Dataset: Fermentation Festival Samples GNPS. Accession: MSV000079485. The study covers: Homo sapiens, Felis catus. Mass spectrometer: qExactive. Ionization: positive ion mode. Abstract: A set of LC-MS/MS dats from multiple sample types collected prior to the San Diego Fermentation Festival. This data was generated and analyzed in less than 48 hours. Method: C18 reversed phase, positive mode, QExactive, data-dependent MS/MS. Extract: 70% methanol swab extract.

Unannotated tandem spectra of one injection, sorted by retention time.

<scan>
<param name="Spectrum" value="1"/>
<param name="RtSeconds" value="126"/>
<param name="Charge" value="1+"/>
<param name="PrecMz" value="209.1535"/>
<moz>107.0857 109.0650 109.1014 121.1013 123.0805 125.0960 133.1011 135.0801 139.1116 149.0958 149.1323 151.1115 153.0908 163.1480 173.1321 177.0543 191.1428 209.1535</moz>
<I>4519 2832 3403 2791 9771 3977 7241 2832 3228 2729 2832 10000 3298 3157 4475 3936 4478 6631</I>
</scan>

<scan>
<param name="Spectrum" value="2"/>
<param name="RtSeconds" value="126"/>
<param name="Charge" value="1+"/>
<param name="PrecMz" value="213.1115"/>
<moz>107.0494 107.0857 111.0806 119.0855 121.1010 125.0962 135.0802 135.1167 137.0961 149.0964 153.0907 155.1067 159.1169 163.0752 167.0701 177.1267 195.1019 213.1115</moz>
<I>3621 856 670 531 947 621 1736 906 1071 735 736 1063 705 3533 10000 695 2661 2250</I>
</scan>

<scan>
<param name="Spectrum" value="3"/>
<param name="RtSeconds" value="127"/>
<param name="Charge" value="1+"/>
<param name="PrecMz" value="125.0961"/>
<moz>105.0699 107.0858 109.0653 125.0962</moz>
<I>575 3623 164 10000</I>
</scan>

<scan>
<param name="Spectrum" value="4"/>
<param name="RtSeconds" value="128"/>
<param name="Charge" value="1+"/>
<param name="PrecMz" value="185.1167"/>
<moz>107.0858 109.0649 121.1013 123.1169 125.0596 125.0960 131.0854 139.1116 149.0960 153.0549 167.0703 167.1066 185.1157</moz>
<I>2520 728 10000 2854 1639 1400 552 5356 2715 1169 410 4629 6611</I>
</scan>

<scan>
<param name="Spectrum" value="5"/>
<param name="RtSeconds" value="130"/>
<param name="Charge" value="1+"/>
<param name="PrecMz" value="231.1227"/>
<moz>107.0856 111.0807 121.1013 129.0906 131.0855 139.0755 139.1117 149.0117 149.0962 157.0859 167.1064 171.1169 173.0959 175.0274 175.0964 213.0430 213.1116 231.1199</moz>
<I>887 8566 3230 1945 1282 2424 923 910 1667 8227 2387 1687 536 515 10000 5867 6708 5226</I>
</scan>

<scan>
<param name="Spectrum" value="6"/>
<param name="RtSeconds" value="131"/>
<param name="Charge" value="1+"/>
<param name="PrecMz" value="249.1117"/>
<moz>129.0699 131.0856 143.0854 157.0646 159.0803 161.0959 171.0800 171.1166 173.0960 187.0751 189.0908 199.0753 204.0779 216.0774 219.1019 221.1169 231.1015 249.1115</moz>
<I>590 1122 331 500 2379 1154 512 254 304 2576 1279 371 1061 348 253 479 989 10000</I>
</scan>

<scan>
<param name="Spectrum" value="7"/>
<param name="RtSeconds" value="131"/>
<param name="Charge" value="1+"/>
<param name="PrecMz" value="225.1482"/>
<moz>105.0701 107.0858 109.0650 111.0807 119.0857 121.1013 123.0805 125.0961 137.0960 147.1166 149.0960 161.0960 165.1271 167.1066 179.1065 189.1269 207.1378 225.1481</moz>
<I>856 1483 1120 1185 1368 1366 3093 1608 2273 1199 3826 956 1420 1569 1052 1616 10000 977</I>
</scan>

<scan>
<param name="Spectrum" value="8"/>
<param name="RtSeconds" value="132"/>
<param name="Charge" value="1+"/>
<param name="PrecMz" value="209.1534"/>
<moz>107.0858 109.0650 109.1015 121.1012 123.0806 125.0961 133.1012 135.0804 149.0598 149.0961 149.1326 151.1116 153.0909 163.1115 173.1323 177.0545 191.1426 209.1535</moz>
<I>2389 2690 3208 2170 10000 2510 4221 1859 1660 1893 2151 8042 1769 1677 2145 2081 2065 3401</I>
</scan>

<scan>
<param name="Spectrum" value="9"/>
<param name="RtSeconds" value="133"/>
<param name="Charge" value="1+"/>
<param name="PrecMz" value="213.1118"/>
<moz>107.0857 111.0806 119.0857 121.1013 125.0960 135.1168 137.0958 139.0754 149.0960 157.0856 159.1172 167.0700 167.1062 175.0964 177.0915 177.1276 195.1015 213.1117</moz>
<I>1400 2432 777 1815 1055 936 1011 711 1476 1887 904 990 1212 1819 737 959 1198 10000</I>
</scan>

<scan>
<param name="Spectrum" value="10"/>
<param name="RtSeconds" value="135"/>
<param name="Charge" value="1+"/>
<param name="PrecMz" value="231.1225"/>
<moz>107.0856 111.0807 121.0647 121.1013 129.0910 131.0855 139.0751 139.1117 149.0121 149.0960 157.0858 167.1066 175.0964 185.1172 213.1116 231.1211</moz>
<I>931 8730 869 3650 1998 1138 1868 1057 765 2236 7686 2271 10000 677 6841 6016</I>
</scan>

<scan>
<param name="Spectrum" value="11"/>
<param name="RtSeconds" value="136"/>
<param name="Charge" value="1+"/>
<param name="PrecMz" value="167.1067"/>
<moz>102.9706 105.0338 105.0702 107.0858 109.0651 109.1017 121.1013 123.0804 125.0600 125.0963 131.0855 139.1120 143.9739 149.0233 149.0596 149.0960 149.1322 167.1066</moz>
<I>799 10000 668 5220 1707 519 5142 681 559 1230 1525 887 679 1096 804 4260 1237 4497</I>
</scan>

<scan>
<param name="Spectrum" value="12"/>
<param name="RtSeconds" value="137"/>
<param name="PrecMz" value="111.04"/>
<moz>111.0443 111.0807</moz>
<I>4407 10000</I>
</scan>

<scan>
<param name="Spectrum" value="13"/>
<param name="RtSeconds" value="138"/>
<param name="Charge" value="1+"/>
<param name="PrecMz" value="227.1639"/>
<moz>107.0858 109.1014 119.0856 121.1013 123.0805 125.0962 127.0753 127.1118 133.1011 135.0804 149.0960 149.1325 151.1116 167.1431 169.1220 173.1322 191.1429 209.1535</moz>
<I>1998 10000 1099 2191 7588 3940 1456 3342 3186 1350 1052 2262 8560 1445 1229 2426 3010 5234</I>
</scan>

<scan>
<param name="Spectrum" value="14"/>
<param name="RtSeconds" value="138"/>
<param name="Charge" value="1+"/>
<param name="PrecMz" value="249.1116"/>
<moz>129.0698 131.0855 143.0856 145.0647 157.0647 159.0803 161.0959 171.0802 173.0595 187.0752 189.0907 199.0747 204.0780 216.0780 219.1011 221.1169 231.1015 249.1116</moz>
<I>569 1157 288 294 495 2542 1010 605 294 2430 1317 434 1120 415 227 416 979 10000</I>
</scan>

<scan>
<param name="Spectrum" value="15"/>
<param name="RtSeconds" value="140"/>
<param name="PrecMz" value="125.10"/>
<moz>105.0700 107.0858 109.0650 125.0961</moz>
<I>313 3020 241 10000</I>
</scan>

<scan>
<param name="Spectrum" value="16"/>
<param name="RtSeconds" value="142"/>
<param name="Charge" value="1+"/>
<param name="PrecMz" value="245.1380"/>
<moz>107.0857 109.1015 121.1013 123.0806 125.0961 135.0804 143.1064 153.0908 171.1014 189.1120 199.0441 227.0586 227.1273 245.1378</moz>
<I>1953 645 575 741 10000 1039 584 877 1632 6797 613 682 2688 3987</I>
</scan>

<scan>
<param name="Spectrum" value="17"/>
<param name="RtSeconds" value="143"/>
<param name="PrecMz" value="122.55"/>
<moz>100.0244 105.0337 116.9662 117.9662</moz>
<I>656 5889 10000 4684</I>
</scan>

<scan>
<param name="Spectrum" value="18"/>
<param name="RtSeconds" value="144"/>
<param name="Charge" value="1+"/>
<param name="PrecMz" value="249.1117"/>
<moz>128.0621 129.0699 131.0855 143.0854 145.0647 157.0645 159.0803 161.0958 171.0800 173.0594 187.0751 189.0907 199.0751 204.0779 216.0778 221.1167 231.1011 249.1118</moz>
<I>256 687 971 294 255 592 2507 717 519 270 2573 1362 368 1326 360 536 1069 10000</I>
</scan>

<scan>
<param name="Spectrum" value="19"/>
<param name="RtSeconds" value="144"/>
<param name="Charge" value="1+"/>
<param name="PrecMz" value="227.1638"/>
<moz>107.0859 109.1014 119.0857 121.1013 123.0805 123.1171 125.0961 127.0754 127.1118 133.1011 135.0803 149.1324 151.1116 153.0910 169.1221 173.1324 191.1428 209.1535</moz>
<I>1810 10000 913 2170 5420 994 3872 1223 3303 2200 1196 1935 7700 947 1299 1890 2561 4739</I>
</scan>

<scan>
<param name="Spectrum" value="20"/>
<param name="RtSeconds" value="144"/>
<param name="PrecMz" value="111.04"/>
<moz>109.7366 111.0443 111.0807</moz>
<I>246 3889 10000</I>
</scan>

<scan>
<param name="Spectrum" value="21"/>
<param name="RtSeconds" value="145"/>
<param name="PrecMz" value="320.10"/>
<moz>107.0493 116.9859 134.9964 158.9964 159.0805 167.0700 177.0069 181.0859 187.0750 219.1011 229.0385 230.0697 231.1015 239.0754 249.1116 250.1154 253.0376 271.0483</moz>
<I>1089 3853 1095 9917 1632 8428 3735 1168 3557 3418 1077 1414 1423 1467 10000 1302 2837 1444</I>
</scan>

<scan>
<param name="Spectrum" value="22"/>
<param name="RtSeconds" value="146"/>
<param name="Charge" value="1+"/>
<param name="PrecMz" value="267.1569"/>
<moz>131.0856 159.0803 161.0958 187.0752 189.0910 204.0779 209.1171 219.1014 221.1172 231.1014 249.1118 249.1450 267.1564</moz>
<I>360 922 269 1159 498 413 214 399 230 372 5176 255 10000</I>
</scan>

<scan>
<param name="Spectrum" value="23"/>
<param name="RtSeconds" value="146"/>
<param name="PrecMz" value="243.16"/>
<moz>101.0601 105.0701 107.0859 109.0652 111.0807 121.1014 123.0807 123.1169 125.0963 127.0754 133.1012 137.0958 143.1065 149.0963 165.1272 179.1065 189.1272 207.1379</moz>
<I>2399 1825 10000 2961 2878 1963 3044 2593 9673 2046 1980 1875 6680 4807 1794 1748 1803 8789</I>
</scan>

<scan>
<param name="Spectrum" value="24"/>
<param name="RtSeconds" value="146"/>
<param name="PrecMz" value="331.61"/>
<moz>116.9860 137.0595 149.0594 151.0754 158.9964 159.0801 163.0753 167.0702 177.0068 187.0750 189.0906 209.1169 219.1015 239.0742 249.1119 253.0381 253.0855 271.0486</moz>
<I>4175 4753 1929 2708 10000 1823 4878 7959 3965 3589 3110 1843 3804 2437 9536 3054 1542 1958</I>
</scan>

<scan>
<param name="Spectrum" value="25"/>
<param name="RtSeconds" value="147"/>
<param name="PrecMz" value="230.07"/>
<moz>105.0338 141.0912 145.0172 149.0598 163.0277 179.0010 181.0381 197.0119 207.0538 215.0222</moz>
<I>10000 564 475 1348 2751 698 659 3833 1160 1298</I>
</scan>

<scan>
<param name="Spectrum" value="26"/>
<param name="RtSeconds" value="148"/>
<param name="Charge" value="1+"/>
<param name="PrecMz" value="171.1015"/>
<moz>101.0963 107.0858 111.0805 125.0961 135.0804 153.0904 171.1002</moz>
<I>700 7368 1023 10000 1026 540 545</I>
</scan>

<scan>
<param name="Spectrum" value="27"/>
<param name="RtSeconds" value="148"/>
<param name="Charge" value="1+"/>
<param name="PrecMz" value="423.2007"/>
<moz>131.0489 149.0594 151.0757 161.0594 163.0750 167.0701 181.0855 193.0859 405.1890 423.1950</moz>
<I>547 724 401 845 1505 10000 690 2234 735 6050</I>
</scan>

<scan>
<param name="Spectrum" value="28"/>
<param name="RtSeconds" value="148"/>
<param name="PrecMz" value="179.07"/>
<moz>105.0338 105.0702 116.9635 119.0493 119.0856 133.0648 133.1012 137.0598 137.0960 146.0353 147.0440 151.1113 161.0596 161.0957 179.0703</moz>
<I>3083 1575 724 2771 865 1855 1793 421 654 465 10000 536 5952 933 7515</I>
</scan>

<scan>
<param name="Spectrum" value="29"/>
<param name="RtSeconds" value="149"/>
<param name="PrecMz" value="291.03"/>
<moz>105.0338 116.9662 139.0388 149.0596 210.1570 220.9922 247.0078 250.0432 261.0235 268.0544 273.0233 291.0338</moz>
<I>2583 658 410 400 564 3728 10000 444 948 591 5327 5283</I>
</scan>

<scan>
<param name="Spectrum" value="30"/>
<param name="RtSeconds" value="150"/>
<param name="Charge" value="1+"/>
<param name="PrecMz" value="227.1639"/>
<moz>107.0857 109.1015 119.0857 121.1013 123.0805 123.1167 125.0962 127.0754 127.1118 133.1011 137.0959 149.1323 151.1116 167.1429 169.1222 173.1324 191.1428 209.1534</moz>
<I>984 10000 510 1056 3286 624 1487 828 2954 1489 535 1725 5522 953 1155 1299 1782 3066</I>
</scan>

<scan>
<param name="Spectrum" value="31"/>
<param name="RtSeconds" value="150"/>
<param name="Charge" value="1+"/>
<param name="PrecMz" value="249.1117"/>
<moz>129.0699 131.0856 143.0853 145.0647 157.0647 159.0803 161.0959 171.0801 173.0598 187.0751 189.0909 199.0750 204.0778 216.0780 219.1008 221.1166 231.1014 249.1117</moz>
<I>671 1074 284 257 565 2678 1108 545 274 2747 1488 425 1108 428 269 535 1128 10000</I>
</scan>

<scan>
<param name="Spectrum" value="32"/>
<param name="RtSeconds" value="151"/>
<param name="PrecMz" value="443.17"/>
<moz>105.0338 149.0596 187.0078 233.0781 247.0078 273.0233 291.0337 339.0921</moz>
<I>1311 3926 701 10000 1550 5757 5791 461</I>
</scan>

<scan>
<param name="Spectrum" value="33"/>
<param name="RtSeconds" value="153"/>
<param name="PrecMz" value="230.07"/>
<moz>105.0338 145.0173 149.0596 163.0277 179.0012 181.0380 197.0120 207.0537 215.0225</moz>
<I>10000 592 1501 2642 656 642 3281 1227 1332</I>
</scan>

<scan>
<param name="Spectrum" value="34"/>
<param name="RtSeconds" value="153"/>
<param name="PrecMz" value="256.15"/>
<moz>105.0339 106.0373 133.0284 135.0805 143.0365 145.0177 149.0594 152.0405 163.0275 171.0669 201.1423 220.1068 221.1168 227.0585 233.0690 245.0698</moz>
<I>10000 1790 689 546 3501 441 3137 571 5562 914 424 443 996 1772 574 5332</I>
</scan>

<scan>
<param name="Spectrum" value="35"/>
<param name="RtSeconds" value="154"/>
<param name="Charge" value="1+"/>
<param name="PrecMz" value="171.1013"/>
<moz>101.0965 107.0858 111.0807 125.0962 135.0805 151.0698 153.0905 171.1005</moz>
<I>736 6387 884 10000 1043 409 901 444</I>
</scan>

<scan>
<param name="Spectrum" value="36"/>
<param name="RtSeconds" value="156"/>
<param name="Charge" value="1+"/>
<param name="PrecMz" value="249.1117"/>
<moz>128.0619 129.0699 131.0855 143.0855 157.0646 159.0802 161.0957 171.0800 173.0593 187.0751 189.0907 199.0746 204.0777 216.0779 219.1020 221.1168 231.1012 249.1117</moz>
<I>258 617 1041 350 623 2761 892 605 355 2825 1364 429 1300 426 269 490 1196 10000</I>
</scan>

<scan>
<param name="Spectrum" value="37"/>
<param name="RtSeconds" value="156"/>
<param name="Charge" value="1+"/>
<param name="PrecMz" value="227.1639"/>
<moz>107.0857 109.1014 119.0857 121.1013 123.0806 125.0961 127.1119 133.1012 135.0804 149.1321 151.1116 153.0910 169.1221 173.1323 191.1428 209.1534</moz>
<I>821 2805 437 852 2310 10000 865 1288 566 918 3613 693 502 1122 1421 2771</I>
</scan>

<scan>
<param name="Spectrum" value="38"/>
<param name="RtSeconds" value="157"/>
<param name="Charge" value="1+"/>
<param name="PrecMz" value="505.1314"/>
<moz>135.1164 162.0287 181.0490 181.0849 193.1579 197.0116 211.1689 215.0219 220.0352 249.0436 261.0424 267.0534 285.0640 295.0483 295.1841 313.0594 365.0847 505.1310</moz>
<I>246 649 482 87 86 405 105 102 93 99 291 1840 520 1720 79 118 709 10000</I>
</scan>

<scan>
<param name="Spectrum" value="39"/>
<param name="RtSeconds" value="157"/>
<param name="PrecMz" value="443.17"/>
<moz>105.0336 149.0596 187.0075 233.0781 247.0079 273.0232 291.0338</moz>
<I>783 2710 413 10000 770 3457 3279</I>
</scan>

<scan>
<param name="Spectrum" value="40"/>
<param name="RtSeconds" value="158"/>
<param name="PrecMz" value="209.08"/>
<moz>103.0546 107.0494 121.0649 123.0806 125.0599 131.0490 133.1012 145.0283 145.1009 149.0596 153.0543 163.0752 163.1117 177.0544 181.0858 191.0700 191.1062 209.0806</moz>
<I>1919 806 3191 1113 928 1720 1058 3606 1010 5361 1238 877 984 10000 1259 5557 1068 5571</I>
</scan>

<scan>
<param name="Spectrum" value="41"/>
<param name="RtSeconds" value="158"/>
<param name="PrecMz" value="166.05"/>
<moz>100.9913 105.0338 106.0370 119.0017 139.9820 141.9784 142.9666 142.9789 145.0171 161.0120 163.0276</moz>
<I>894 10000 641 1096 405 408 1217 1049 1379 580 5962</I>
</scan>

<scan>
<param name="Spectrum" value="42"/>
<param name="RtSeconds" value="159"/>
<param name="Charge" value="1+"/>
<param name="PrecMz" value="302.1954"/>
<moz>121.1012 123.0805 127.0756 141.0908 149.0962 167.1064 185.1170 189.1269 191.1064 197.1171 207.1377 209.1169 231.1375 249.1481 267.1586</moz>
<I>423 575 448 569 460 1554 443 852 724 514 757 10000 1400 5493 5923</I>
</scan>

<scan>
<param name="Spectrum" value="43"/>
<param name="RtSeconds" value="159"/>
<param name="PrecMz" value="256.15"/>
<moz>101.0602 105.0337 106.0371 119.0015 143.0358 145.0171 149.0596 152.0413 163.0276 171.0488 181.0387 197.0120 203.1059 221.1181 227.0588 237.0643 245.0692</moz>
<I>461 10000 686 455 4851 1259 1884 1161 4956 495 795 581 554 842 1506 418 4243</I>
</scan>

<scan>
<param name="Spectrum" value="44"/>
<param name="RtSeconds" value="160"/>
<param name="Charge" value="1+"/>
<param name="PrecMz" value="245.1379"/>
<moz>107.0858 125.0961 135.0803 143.1064 153.0909 171.1013 189.1119 227.1273 245.1378</moz>
<I>1843 10000 929 553 844 2966 5571 2610 3606</I>
</scan>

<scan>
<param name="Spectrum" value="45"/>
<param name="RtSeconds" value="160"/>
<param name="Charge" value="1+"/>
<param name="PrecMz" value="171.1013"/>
<moz>101.0965 107.0858 111.0807 125.0961 135.0803 153.0908 171.1009</moz>
<I>583 6040 823 10000 1086 556 466</I>
</scan>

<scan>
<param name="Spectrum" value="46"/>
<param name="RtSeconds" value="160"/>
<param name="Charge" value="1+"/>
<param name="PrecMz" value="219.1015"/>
<moz>105.0338 129.0699 131.0855 141.0696 143.0358 149.0596 157.0645 159.0803 163.0275 169.0644 174.0673 175.0752 177.0906 186.0672 189.0907 191.1062 201.0908 219.1013</moz>
<I>6094 939 1874 1089 645 851 1301 2729 2756 898 3240 1276 603 807 10000 867 3989 9092</I>
</scan>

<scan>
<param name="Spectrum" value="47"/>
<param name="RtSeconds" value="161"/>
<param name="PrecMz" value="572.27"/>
<moz>151.0751 161.0594 163.0751 167.0701 177.0907 179.0699 181.0856 193.0858 233.1167 237.1114 323.1270 355.1531</moz>
<I>444 487 2644 10000 671 476 1082 3599 625 430 533 934</I>
</scan>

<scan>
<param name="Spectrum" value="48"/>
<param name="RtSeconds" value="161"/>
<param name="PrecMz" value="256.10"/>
<moz>105.0338 106.0373 134.0305 143.0358 145.0172 149.0598 152.0410 163.0276 171.0490 181.0385 197.0121 227.0583 237.0642 245.0692</moz>
<I>10000 567 616 5312 983 1488 1144 5815 663 969 666 1580 531 5181</I>
</scan>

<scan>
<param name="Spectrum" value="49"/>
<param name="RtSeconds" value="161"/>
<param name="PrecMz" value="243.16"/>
<moz>105.0703 107.0858 109.1015 111.0806 119.0854 121.1013 123.0802 123.1170 127.0753 133.1010 137.1325 139.0753 147.1166 151.1114 165.1272 183.1377 207.1379 225.1480</moz>
<I>3525 3271 3293 5435 2703 2196 2242 5029 2010 4163 3894 2583 3975 2128 4512 10000 5156 2937</I>
</scan>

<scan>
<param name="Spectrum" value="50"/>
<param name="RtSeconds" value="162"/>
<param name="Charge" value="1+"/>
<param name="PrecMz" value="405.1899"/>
<moz>131.0491 161.0594 163.0751 167.0701 181.0856 193.0857 405.1871</moz>
<I>586 993 1892 10000 604 2292 764</I>
</scan>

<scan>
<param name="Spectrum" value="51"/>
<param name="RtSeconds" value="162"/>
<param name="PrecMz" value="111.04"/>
<moz>111.0442 111.0806</moz>
<I>3335 10000</I>
</scan>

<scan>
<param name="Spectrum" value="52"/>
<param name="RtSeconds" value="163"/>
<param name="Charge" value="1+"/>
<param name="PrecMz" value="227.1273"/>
<moz>107.0857 109.1015 119.0854 121.0285 121.1013 123.0806 125.0962 135.0799 135.1169 139.1116 145.1007 151.1119 163.1115 167.0700 171.1013 189.1120 209.1533 227.1275</moz>
<I>2052 2681 967 1036 2603 1873 5708 1207 1622 1019 823 1803 2225 776 1368 3015 1029 10000</I>
</scan>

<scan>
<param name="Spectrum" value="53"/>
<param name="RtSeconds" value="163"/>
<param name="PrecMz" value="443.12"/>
<moz>105.0337 149.0596 187.0078 220.9924 233.0780 247.0076 273.0231 291.0338 295.1015 303.0697 339.0911</moz>
<I>1592 6938 1133 403 7739 2451 9199 10000 560 472 753</I>
</scan>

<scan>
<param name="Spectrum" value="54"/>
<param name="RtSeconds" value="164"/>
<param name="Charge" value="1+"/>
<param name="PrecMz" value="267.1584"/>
<moz>107.0858 111.0805 121.1013 123.0806 125.0597 141.0910 149.0960 163.1115 167.1065 173.0959 189.1272 191.1064 207.1377 209.1170 213.1269 231.1375 249.1481 267.1570</moz>
<I>909 698 889 1584 1251 869 1639 748 2092 758 1714 2427 1836 10000 661 1791 3630 2368</I>
</scan>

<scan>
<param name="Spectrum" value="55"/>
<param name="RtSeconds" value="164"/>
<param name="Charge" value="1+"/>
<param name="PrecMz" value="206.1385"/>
<moz>107.0859 125.0961 135.0802 143.1066 153.0910 171.1013 189.1120</moz>
<I>854 5957 448 553 654 3574 10000</I>
</scan>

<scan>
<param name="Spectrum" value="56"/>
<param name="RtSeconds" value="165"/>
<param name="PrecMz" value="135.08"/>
<moz>105.0704 107.0496 107.0859 109.0649 115.0546 117.0702 119.0859 135.0804</moz>
<I>740 817 6733 410 299 1729 342 10000</I>
</scan>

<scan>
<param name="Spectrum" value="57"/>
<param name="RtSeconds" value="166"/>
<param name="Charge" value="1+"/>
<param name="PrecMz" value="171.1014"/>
<moz>107.0859 111.0805 125.0962 135.0804 153.0917 159.1192</moz>
<I>6792 603 10000 1619 423 495</I>
</scan>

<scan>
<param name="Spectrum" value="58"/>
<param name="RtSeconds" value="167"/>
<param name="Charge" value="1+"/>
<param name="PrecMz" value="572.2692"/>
<moz>151.0753 161.0596 163.0752 167.0701 177.0906 179.0701 181.0857 193.0858 233.1170 237.1120 323.1271 355.1537</moz>
<I>453 539 2529 10000 413 499 1055 3401 661 420 574 1082</I>
</scan>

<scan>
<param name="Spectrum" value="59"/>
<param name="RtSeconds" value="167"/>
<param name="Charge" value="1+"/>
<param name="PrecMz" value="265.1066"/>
<moz>117.0700 145.0646 173.0596 190.0622 203.0699 205.0857 217.0856</moz>
<I>968 3413 10000 2327 1479 5112 5244</I>
</scan>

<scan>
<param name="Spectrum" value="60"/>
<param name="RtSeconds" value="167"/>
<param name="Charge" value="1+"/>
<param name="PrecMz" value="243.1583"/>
<moz>105.0702 107.0857 109.0651 109.1013 111.0806 119.0855 121.1011 123.1169 127.0751 133.1014 137.1324 139.0750 147.1167 165.1273 179.1427 183.1378 207.1376 225.1488</moz>
<I>3042 2073 1527 1553 3674 1406 1831 4180 1443 1703 5767 1495 4167 7075 1344 10000 2988 1770</I>
</scan>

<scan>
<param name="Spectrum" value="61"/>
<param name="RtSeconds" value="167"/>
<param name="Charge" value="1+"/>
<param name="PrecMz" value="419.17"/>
<moz>107.0495 145.0648 159.0803 167.0701 173.0596 187.0752 190.0624 205.0858 217.0857 247.0963 291.1012 315.0858 323.1270 330.1093 343.1169 351.1223 368.1257 383.1483</moz>
<I>723 638 608 4253 3203 789 612 3787 3474 1337 710 4331 795 10000 1044 771 583 1339</I>
</scan>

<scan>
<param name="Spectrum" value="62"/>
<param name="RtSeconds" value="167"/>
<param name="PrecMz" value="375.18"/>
<moz>103.0545 107.0496 131.0492 133.0647 135.0804 137.0596 151.0753 163.0752 167.0702 175.0752 177.0909 179.0704 193.0859 375.1777</moz>
<I>435 481 1323 584 551 10000 1100 5283 5352 764 1091 544 1019 723</I>
</scan>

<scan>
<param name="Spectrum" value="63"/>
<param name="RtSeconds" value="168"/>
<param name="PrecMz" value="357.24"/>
<moz>102.0678 105.0339 109.0652 124.0809 133.0859 135.0806 137.0597 146.0938 151.0751 153.0544 153.0907 163.0751 167.0701 175.0750 177.1121 203.0702 205.0488</moz>
<I>3481 495 463 1652 10000 464 1538 591 528 454 633 966 590 520 2084 485 665</I>
</scan>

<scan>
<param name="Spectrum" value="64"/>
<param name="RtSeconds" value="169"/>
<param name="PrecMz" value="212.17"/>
<moz>105.0338 106.0371 149.0597 150.0630</moz>
<I>2673 4380 2278 10000</I>
</scan>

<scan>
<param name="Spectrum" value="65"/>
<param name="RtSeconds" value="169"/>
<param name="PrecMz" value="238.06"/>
<moz>105.0338 149.0596 150.9840 182.9739 194.9736 212.9844 215.0392 220.9890</moz>
<I>10000 5557 1655 539 445 1873 490 814</I>
</scan>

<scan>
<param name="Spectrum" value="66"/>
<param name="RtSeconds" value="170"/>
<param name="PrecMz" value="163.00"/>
<moz>100.9913 105.0338 116.9663 119.0017 131.0491 139.9820</moz>
<I>944 763 2798 1473 467 10000</I>
</scan>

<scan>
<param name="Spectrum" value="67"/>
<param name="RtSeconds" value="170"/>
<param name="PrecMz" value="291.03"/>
<moz>105.0338 116.9664 149.0597 220.9922 247.0078 261.0235 273.0233 291.0338</moz>
<I>2778 507 428 3855 10000 928 4805 4785</I>
</scan>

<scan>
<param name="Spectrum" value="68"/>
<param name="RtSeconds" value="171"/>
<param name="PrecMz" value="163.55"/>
<moz>100.9913 105.0337 116.9664 117.9661 119.0017 123.0442 131.0492 139.9821 140.9819 145.0170</moz>
<I>1128 1792 3030 639 1412 406 907 10000 2654 425</I>
</scan>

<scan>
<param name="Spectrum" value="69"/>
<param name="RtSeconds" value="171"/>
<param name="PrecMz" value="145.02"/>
<moz>100.9914 105.0338 117.0700 119.0017 121.9663 122.0194 137.0121 145.0171</moz>
<I>4446 10000 804 7114 691 5776 1704 982</I>
</scan>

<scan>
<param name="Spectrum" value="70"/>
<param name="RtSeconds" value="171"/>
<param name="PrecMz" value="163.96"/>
<moz>105.0337 106.0373 116.9663 117.9663 123.0441 132.0526 139.9822 140.9819</moz>
<I>1561 440 1852 2260 1398 545 2915 10000</I>
</scan>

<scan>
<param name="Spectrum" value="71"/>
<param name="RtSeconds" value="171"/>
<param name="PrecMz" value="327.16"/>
<moz>105.0702 107.0857 109.0650 121.0650 123.0806 125.0962 131.0493 133.0648 135.0803 137.0596 145.0647 149.0963 151.0753 153.0911 163.0752 163.1114 263.1060 291.1953</moz>
<I>782 1085 942 880 1121 1541 1859 4097 1420 10000 825 623 1798 793 8022 837 821 701</I>
</scan>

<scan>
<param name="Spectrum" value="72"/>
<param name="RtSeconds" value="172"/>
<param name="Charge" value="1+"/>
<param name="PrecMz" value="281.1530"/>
<moz>107.0495 121.0649 133.0648 145.0647 147.0803 161.0959 187.1116</moz>
<I>10000 679 6094 450 3530 1689 3728</I>
</scan>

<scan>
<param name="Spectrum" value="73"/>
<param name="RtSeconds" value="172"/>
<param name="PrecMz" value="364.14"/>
<moz>105.0340 107.0495 133.0649 155.0358 158.9964 177.0070 178.0642 185.0464 207.0328 259.0905 267.0539 268.0959 291.0901</moz>
<I>477 10000 400 486 2747 1126 1031 3210 412 847 637 1923 3870</I>
</scan>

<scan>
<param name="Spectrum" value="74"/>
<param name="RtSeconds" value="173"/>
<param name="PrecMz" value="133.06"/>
<moz>103.0546 105.0702 115.0545</moz>
<I>594 10000 587</I>
</scan>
